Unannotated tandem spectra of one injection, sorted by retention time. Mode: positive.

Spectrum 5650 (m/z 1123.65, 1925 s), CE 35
1065.58 100
1066.60 62
1105.64 21
1067.60 18
1106.65 13
1107.60 7
994.54 7
995.48 4
1095.64 4
863.51 3
1037.55 3

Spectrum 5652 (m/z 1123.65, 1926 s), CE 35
1065.62 100
1066.64 64
1105.64 27
1067.64 20
1106.60 15
994.62 8
1107.63 5
995.63 4
1037.66 4
1095.58 4

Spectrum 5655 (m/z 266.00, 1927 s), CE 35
249.05 100

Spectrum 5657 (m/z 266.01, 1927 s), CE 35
249.06 100

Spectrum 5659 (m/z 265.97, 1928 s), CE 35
249.15 100

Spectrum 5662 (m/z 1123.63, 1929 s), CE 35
1065.58 100
1066.63 64
1105.66 24
1067.72 17
1106.63 14
994.60 7
1107.60 5
995.61 4
1095.64 4
1037.60 3

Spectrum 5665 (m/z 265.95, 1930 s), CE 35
249.02 100

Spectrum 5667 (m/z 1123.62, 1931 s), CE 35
1065.60 100
1066.63 62
1105.65 25
1067.73 17
1106.64 16
994.55 6
995.61 5
1107.61 5
1037.59 3

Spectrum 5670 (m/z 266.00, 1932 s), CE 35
249.05 100

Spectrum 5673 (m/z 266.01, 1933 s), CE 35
249.05 100

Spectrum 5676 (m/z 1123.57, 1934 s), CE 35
1065.61 100
1066.64 55
1105.67 22
1106.68 15
1067.58 15
994.54 8
1107.71 5
1095.54 4
995.58 4

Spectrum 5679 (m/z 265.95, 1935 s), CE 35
249.03 100

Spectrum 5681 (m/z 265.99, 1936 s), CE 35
249.07 100

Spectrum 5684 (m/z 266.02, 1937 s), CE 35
249.06 100

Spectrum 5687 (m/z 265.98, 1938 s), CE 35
249.13 100

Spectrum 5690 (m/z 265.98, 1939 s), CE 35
249.04 100

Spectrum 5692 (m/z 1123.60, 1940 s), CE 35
1065.65 100
1066.64 57
1105.67 24
1067.61 15
1106.73 15
994.56 7
995.62 4
1107.74 4
1037.60 3

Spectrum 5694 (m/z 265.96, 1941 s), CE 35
249.09 100

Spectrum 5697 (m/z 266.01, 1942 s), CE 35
249.05 100

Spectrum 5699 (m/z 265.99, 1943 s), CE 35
249.05 100

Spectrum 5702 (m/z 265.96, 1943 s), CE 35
249.04 100

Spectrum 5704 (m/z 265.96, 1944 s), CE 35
249.07 100

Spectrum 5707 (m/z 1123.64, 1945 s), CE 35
1065.62 100
1066.61 74
1105.67 25
1067.69 18
1106.65 15
994.64 7
1107.62 6
995.67 4
1095.65 4
1037.62 3
1096.63 3

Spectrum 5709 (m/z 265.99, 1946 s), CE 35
249.13 100

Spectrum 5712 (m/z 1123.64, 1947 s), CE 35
1065.57 100
1066.61 66
1105.61 26
1106.65 18
1067.57 17
994.52 7
1107.69 6
1095.68 4
1037.59 4
995.56 3
1038.55 3

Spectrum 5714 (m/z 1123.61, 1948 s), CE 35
1065.63 100
1066.64 59
1105.65 22
1067.64 18
1106.67 17
994.51 6
995.68 4
1107.73 4
1037.72 3

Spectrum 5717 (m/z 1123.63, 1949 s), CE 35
1065.59 100
1066.57 65
1105.60 24
1067.65 19
1106.63 16
994.56 6
1107.71 6
1037.65 5
995.62 5
863.57 3
1095.64 3

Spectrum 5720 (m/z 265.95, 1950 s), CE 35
249.04 100

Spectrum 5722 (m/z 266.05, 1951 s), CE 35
249.01 100

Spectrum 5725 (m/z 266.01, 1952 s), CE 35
249.01 100

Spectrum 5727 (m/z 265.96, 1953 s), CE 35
249.05 100

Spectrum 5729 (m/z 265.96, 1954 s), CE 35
249.04 100

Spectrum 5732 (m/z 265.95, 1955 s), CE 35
249.02 100

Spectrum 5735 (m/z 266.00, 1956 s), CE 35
249.17 100

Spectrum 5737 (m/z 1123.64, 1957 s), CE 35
1065.66 100
1066.63 56
1105.61 22
1067.59 21
1106.69 16
994.60 6
1107.74 5
1095.71 4
995.67 4
1037.59 4

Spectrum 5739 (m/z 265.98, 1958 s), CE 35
249.01 100

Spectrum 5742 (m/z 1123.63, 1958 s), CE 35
1065.62 100
1066.64 56
1105.64 23
1067.68 17
1106.66 13
994.60 7
1107.72 5
995.61 4
1096.65 3
1095.60 3
1037.66 3

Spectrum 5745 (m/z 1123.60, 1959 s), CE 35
1065.63 100
1066.63 57
1105.69 22
1067.64 18
1106.67 16
994.61 7
1107.68 5
995.57 4
1095.63 3
1037.54 3

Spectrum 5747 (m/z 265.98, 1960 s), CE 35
249.10 100

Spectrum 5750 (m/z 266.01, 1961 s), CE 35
249.06 100

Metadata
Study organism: Lotus japonicus
Mass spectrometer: LTQ-FT (Thermo Fisher Scientific)
Sample: organism: Lotus japonicus; tissue: stem; ecotype: B-129
Data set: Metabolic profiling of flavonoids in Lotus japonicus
